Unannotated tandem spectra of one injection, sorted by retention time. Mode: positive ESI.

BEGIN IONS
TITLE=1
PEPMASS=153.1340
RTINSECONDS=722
96.0800 61
97.0604 47
98.0563 40
112.0932 51
153.1335 999
END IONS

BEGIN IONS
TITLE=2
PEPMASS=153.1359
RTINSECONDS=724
96.0749 129
98.0787 57
111.0813 39
125.1039 122
126.1046 45
153.1358 999
END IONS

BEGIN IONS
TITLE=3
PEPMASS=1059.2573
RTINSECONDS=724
167.0505 121
225.0403 93
226.9443 70
239.0945 145
240.0920 98
284.9968 49
299.0540 163
300.0629 99
301.0591 88
355.0683 179
356.0708 161
357.0641 152
359.0145 59
359.0383 97
360.0371 46
373.0754 46
415.0363 70
429.0863 57
430.0878 54
503.1132 43
504.1107 45
1059.2565 999
END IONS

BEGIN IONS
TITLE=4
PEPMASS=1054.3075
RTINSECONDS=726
167.0541 272
225.0428 453
226.9532 185
239.0591 151
239.0958 999
240.0934 261
241.0898 146
295.0977 215
299.0216 242
299.0613 719
300.0491 121
355.0682 796
356.0677 230
357.0519 194
359.0343 277
360.0237 144
373.0755 193
415.0318 147
429.0847 371
430.0941 149
489.0621 181
503.1162 174
END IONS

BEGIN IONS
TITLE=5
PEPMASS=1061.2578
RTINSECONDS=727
158.9595 47
167.0524 50
226.9461 113
239.0880 40
430.9174 70
1059.0614 51
1059.2532 999
1061.2638 820
END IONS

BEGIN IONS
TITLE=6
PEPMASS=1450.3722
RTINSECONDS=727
226.9449 85
294.9365 85
355.0719 94
356.0658 48
362.9238 68
371.0992 70
372.1071 67
373.0958 75
429.0971 49
448.1356 52
467.1001 47
702.8258 59
702.8739 73
770.8336 59
770.8699 82
810.5632 62
906.7826 58
1447.1985 78
1447.3551 578
1448.1499 80
1448.3724 999
1450.3733 916
END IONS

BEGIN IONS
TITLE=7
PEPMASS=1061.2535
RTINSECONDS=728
158.9602 63
226.9472 111
239.0941 40
294.9346 65
357.0616 42
430.8922 63
447.8987 51
1059.0505 42
1059.2499 994
1061.2534 999
END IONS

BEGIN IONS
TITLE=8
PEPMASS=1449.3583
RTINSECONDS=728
226.9314 54
226.9526 85
355.0643 59
356.0721 46
359.0136 25
362.9136 32
371.0994 135
372.1042 26
429.0891 57
430.1030 27
431.1016 27
432.0796 29
503.0848 36
634.8666 29
702.8659 32
763.6226 28
776.7939 28
810.5655 61
811.4971 25
811.5830 33
1447.3542 552
1449.3594 999
END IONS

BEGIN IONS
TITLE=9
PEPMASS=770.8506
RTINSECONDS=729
158.9422 107
158.9617 242
184.0705 99
194.9985 263
226.9498 999
227.9393 45
227.9545 76
294.9369 131
362.9083 125
430.9128 90
END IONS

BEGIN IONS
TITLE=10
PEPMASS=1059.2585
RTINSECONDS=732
158.9593 19
167.0461 11
200.9526 16
226.9487 90
239.0928 12
299.0584 22
336.9268 12
355.0714 15
356.0745 15
362.9207 21
378.9186 15
430.9180 32
446.9085 16
472.8989 13
514.8655 12
515.8937 12
582.8807 19
627.5343 14
810.6084 15
811.6049 15
856.5052 12
1059.2587 999
END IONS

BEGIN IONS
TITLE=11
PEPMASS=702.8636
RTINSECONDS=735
158.9599 216
184.0714 84
226.9488 999
294.9368 42
362.9246 144
430.9117 51
END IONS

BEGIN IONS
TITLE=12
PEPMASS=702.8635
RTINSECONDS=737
158.9611 261
184.0715 141
226.9494 999
362.9232 83
430.9171 52
END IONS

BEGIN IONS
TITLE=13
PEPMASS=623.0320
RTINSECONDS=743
248.9798 69
269.9371 81
287.9463 62
289.9399 54
291.9293 64
331.9478 128
333.9535 55
351.9498 107
353.9541 76
373.9563 60
393.9698 248
413.9751 146
415.9671 150
416.9730 55
455.9838 177
457.9795 82
475.9966 170
477.9858 302
540.0061 999
540.9877 86
558.0147 217
623.0295 783
END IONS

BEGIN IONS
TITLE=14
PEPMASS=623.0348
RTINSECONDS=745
245.9360 54
289.9397 49
291.9387 63
329.9567 61
331.9541 109
333.9483 88
351.9597 83
353.9471 85
391.9754 58
393.9709 186
395.9651 49
413.9713 147
415.9653 116
455.9865 164
457.9881 56
475.9930 153
477.9868 350
540.0055 999
541.0112 104
557.9551 93
558.0173 299
623.0319 874
END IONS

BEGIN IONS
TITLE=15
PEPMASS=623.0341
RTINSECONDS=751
287.9429 55
289.9455 64
291.9388 52
331.9511 116
349.9669 43
351.9602 120
353.9560 51
354.9468 47
391.9762 50
393.9712 201
395.9647 42
413.9784 136
415.9754 109
455.9861 200
457.9837 56
475.9953 234
477.9888 340
478.9873 50
540.0048 999
541.0089 128
558.0161 269
623.0332 831
END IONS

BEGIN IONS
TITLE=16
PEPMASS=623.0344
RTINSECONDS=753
125.9872 57
269.9366 48
287.9460 73
289.9440 76
291.9399 53
309.9565 54
331.9511 102
351.9682 75
393.9700 235
395.9640 53
411.9809 72
413.9746 163
415.9725 138
455.9880 205
457.9889 76
475.9933 292
477.9891 394
540.0074 999
541.0132 143
558.0168 289
559.0271 59
623.0326 832
END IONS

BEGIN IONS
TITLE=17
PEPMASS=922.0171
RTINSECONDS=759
301.1408 530
302.1458 144
516.3600 58
622.0317 87
623.0519 64
922.0170 999
END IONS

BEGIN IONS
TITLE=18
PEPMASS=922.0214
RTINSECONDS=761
132.9822 69
152.0644 90
239.1322 60
301.1396 999
302.1539 155
622.0463 103
696.8187 66
804.6735 69
END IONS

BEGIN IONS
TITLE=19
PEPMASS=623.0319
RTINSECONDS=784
267.9463 44
289.9442 81
290.9290 56
291.9419 43
329.9551 42
331.9515 125
333.9530 45
351.9579 83
353.9509 61
373.9632 46
393.9702 294
413.9751 177
415.9691 138
455.9830 230
457.9854 73
475.9948 242
477.9877 428
478.9904 58
540.0061 999
541.0117 145
558.0192 359
623.0325 958
END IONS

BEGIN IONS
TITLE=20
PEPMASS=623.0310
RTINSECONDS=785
204.9740 57
287.9465 52
289.9412 78
290.9299 66
331.9537 131
351.9601 92
353.9574 89
373.9620 70
393.9699 247
395.9715 53
413.9770 164
415.9753 198
455.9842 219
457.9865 60
475.9932 223
477.9911 456
478.9863 49
540.0058 999
541.0049 129
558.0184 366
559.0159 49
623.0322 940
END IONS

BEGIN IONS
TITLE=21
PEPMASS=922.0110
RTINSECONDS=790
301.1411 262
302.1335 65
563.8793 33
677.9777 44
789.9775 55
922.0164 999
END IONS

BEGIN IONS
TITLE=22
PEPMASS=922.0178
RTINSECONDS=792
242.9138 29
301.1423 129
302.1398 41
542.4843 39
756.9547 29
789.9808 69
922.0078 999
END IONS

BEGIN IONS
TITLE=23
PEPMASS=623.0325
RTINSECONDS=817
269.9390 55
287.9439 50
289.9413 77
290.9268 62
291.9376 55
329.9561 46
331.9531 132
333.9494 48
351.9594 126
353.9502 48
393.9675 261
395.9665 49
413.9792 143
415.9709 169
455.9882 222
457.9802 72
475.9933 261
477.9891 424
540.0052 983
541.0088 123
558.0172 371
623.0322 999
END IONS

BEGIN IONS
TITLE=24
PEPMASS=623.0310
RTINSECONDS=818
125.9884 48
269.9340 57
289.9427 85
290.9284 55
331.9517 112
333.9491 48
351.9585 88
353.9537 54
373.9615 61
393.9695 266
395.9653 59
413.9754 151
415.9711 138
455.9833 162
457.9843 80
475.9945 267
477.9890 410
478.9901 47
540.0070 999
541.0098 125
558.0186 318
623.0319 904
END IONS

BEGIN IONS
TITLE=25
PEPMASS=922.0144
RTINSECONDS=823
301.1374 130
565.9862 20
622.0153 25
677.9655 26
789.9851 27
922.0137 999
END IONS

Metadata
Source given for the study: animalia
Mass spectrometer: maXis
Preparation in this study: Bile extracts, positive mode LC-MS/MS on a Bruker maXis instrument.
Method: positive mode LC-MS/MS, maXis
Material: bile
Project: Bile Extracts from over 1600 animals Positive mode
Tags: Bile Acids, Animals, Bile Salts
